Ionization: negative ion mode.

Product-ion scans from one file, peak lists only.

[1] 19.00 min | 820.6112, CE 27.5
M/Z	intensity
115.9207	100
158.9756	53
98.3351	22

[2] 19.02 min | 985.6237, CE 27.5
M/Z	intensity
104.9537	100

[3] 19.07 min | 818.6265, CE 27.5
M/Z	intensity
98.3325	100
281.2483	86

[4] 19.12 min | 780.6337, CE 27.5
M/Z	intensity
112.9856	100
98.3354	31
68.9957	25

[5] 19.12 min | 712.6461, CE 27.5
M/Z	intensity
98.3346	100
61.9882	99

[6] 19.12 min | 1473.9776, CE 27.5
M/Z	intensity
279.2327	100
152.9958	37
305.2484	16
280.2359	12
415.2245	11
1473.9844	8
695.4659	5
721.4818	5
433.2339	4

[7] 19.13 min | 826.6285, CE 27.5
M/Z	intensity
115.9207	100
158.9753	48
98.3349	22
281.2484	19

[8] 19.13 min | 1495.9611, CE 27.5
M/Z	intensity
279.2329	100
1495.9573	37
152.9958	27
305.2487	13
280.2368	10
415.2241	10

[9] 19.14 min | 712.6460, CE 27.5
M/Z	intensity
98.3344	100
267.2327	78
666.6384	64

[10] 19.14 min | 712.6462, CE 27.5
M/Z	intensity
61.9883	100
98.3352	90

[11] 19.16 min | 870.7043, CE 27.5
M/Z	intensity
112.9857	100
98.3372	91

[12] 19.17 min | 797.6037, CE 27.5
M/Z	intensity
78.9590	100
168.0427	35
115.9209	18
116.9208	11

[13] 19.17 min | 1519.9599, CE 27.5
M/Z	intensity
279.2328	100

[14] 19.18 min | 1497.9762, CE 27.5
M/Z	intensity
279.2327	100
152.9958	36
281.2479	15
1497.9856	11
280.2368	10
415.2252	9

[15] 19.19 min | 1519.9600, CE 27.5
M/Z	intensity
279.2335	100
1519.9419	40

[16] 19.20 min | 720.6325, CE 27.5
M/Z	intensity
84.0090	100

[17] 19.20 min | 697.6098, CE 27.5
M/Z	intensity
61.9883	100

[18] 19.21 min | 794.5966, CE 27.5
M/Z	intensity
115.9207	100
158.9754	49
98.3352	7

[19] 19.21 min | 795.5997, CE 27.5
M/Z	intensity
115.9208	100
158.9755	38
116.9210	24
159.9759	14

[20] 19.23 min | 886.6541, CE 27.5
M/Z	intensity
98.3362	100
112.9856	86

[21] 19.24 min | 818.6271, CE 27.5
M/Z	intensity
281.2485	100
98.3333	96

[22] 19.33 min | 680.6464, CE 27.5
M/Z	intensity
634.6136	100
378.3739	97

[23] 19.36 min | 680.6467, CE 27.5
M/Z	intensity
634.6169	100

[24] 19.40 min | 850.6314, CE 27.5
M/Z	intensity
303.2326	100
98.3354	87

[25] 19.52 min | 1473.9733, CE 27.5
M/Z	intensity
279.2327	100
152.9958	40
305.2483	18
280.2363	10
415.2246	9
1473.9648	7
281.2482	7
695.4648	7
721.4785	6
433.2351	4

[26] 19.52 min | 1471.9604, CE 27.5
M/Z	intensity
279.2328	100
1471.9608	37
152.9958	24
281.2484	22
280.2362	8
855.4556	7
853.4391	7
415.2246	5
254.9440	5

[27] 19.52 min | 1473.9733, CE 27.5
M/Z	intensity
279.2328	100
152.9958	35
305.2483	16
280.2361	11
415.2250	11
1473.9735	10
281.2480	10
721.4792	7
695.4655	7
433.2355	4

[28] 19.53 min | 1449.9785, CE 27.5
M/Z	intensity
279.2327	100
152.9958	35
281.2484	18
415.2250	10
280.2361	9
695.4651	6
697.4806	6
1449.9786	5
433.2354	4

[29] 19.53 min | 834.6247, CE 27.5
M/Z	intensity
115.9208	100
158.9754	45
283.2641	20
255.2330	10
78.9591	9

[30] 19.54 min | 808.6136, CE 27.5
M/Z	intensity
115.9207	100
158.9756	54
98.3360	29

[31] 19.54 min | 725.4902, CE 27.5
M/Z	intensity
279.2327	100
281.2483	55
280.2360	42
112.9856	32
248.9604	27
282.2510	18
316.9479	18
152.9955	15

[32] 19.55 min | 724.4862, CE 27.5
M/Z	intensity
279.2327	100
281.2486	43
112.9856	31
248.9601	24
316.9473	21
280.2362	16
415.2238	13
152.9956	12
180.9724	10
61.9882	8

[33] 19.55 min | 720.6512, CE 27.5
M/Z	intensity
98.3365	100
674.6418	51

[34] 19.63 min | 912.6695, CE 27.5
M/Z	intensity
98.3366	100
112.9857	51

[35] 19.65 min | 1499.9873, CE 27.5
M/Z	intensity
279.2328	100
152.9956	53
280.2354	18
281.2469	16

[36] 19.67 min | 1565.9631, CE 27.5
M/Z	intensity
279.2329	100
1497.9745	85
1498.9841	26
152.9957	21
307.2642	17

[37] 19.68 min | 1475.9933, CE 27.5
M/Z	intensity
279.2327	100
152.9958	36
307.2642	17
415.2250	11
280.2361	9
1475.9906	7
695.4662	6
723.4974	6
433.2358	4
281.2482	4
305.2483	3

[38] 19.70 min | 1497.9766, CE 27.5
M/Z	intensity
279.2328	100
1497.9739	42
152.9958	25
307.2642	17
280.2362	10
281.2480	9
881.4656	7
415.2253	6
853.4346	5
254.9437	5

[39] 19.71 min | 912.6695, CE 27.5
M/Z	intensity
112.9855	100
98.3337	97

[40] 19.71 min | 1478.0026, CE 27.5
M/Z	intensity
279.2327	100
280.2364	47
152.9959	46
307.2641	16
308.2662	11

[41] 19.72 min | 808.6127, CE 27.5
M/Z	intensity
115.9207	100
158.9754	44
100.9334	3

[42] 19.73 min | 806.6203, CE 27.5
M/Z	intensity
113.9262	100
156.9809	44
255.2324	10
98.3339	10

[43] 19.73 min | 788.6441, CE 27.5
M/Z	intensity
139.0070	100
96.9599	16

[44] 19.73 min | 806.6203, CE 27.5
M/Z	intensity
113.9263	100
156.9810	46
255.2337	25

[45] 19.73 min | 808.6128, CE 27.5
M/Z	intensity
115.9207	100
158.9754	55

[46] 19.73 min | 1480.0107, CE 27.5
M/Z	intensity
279.2311	100
280.2357	62
152.9959	52

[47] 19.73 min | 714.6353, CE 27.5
M/Z	intensity
61.9883	100
63.9925	18

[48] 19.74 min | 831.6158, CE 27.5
M/Z	intensity
78.9590	100
168.0431	51
112.9857	21

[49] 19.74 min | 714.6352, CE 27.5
M/Z	intensity
61.9883	100
98.3357	30

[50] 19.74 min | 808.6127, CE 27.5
M/Z	intensity
115.9207	100
158.9754	53
100.9337	3

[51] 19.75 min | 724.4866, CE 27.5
M/Z	intensity
112.9857	100
279.2337	48
248.9599	39
75.0086	35
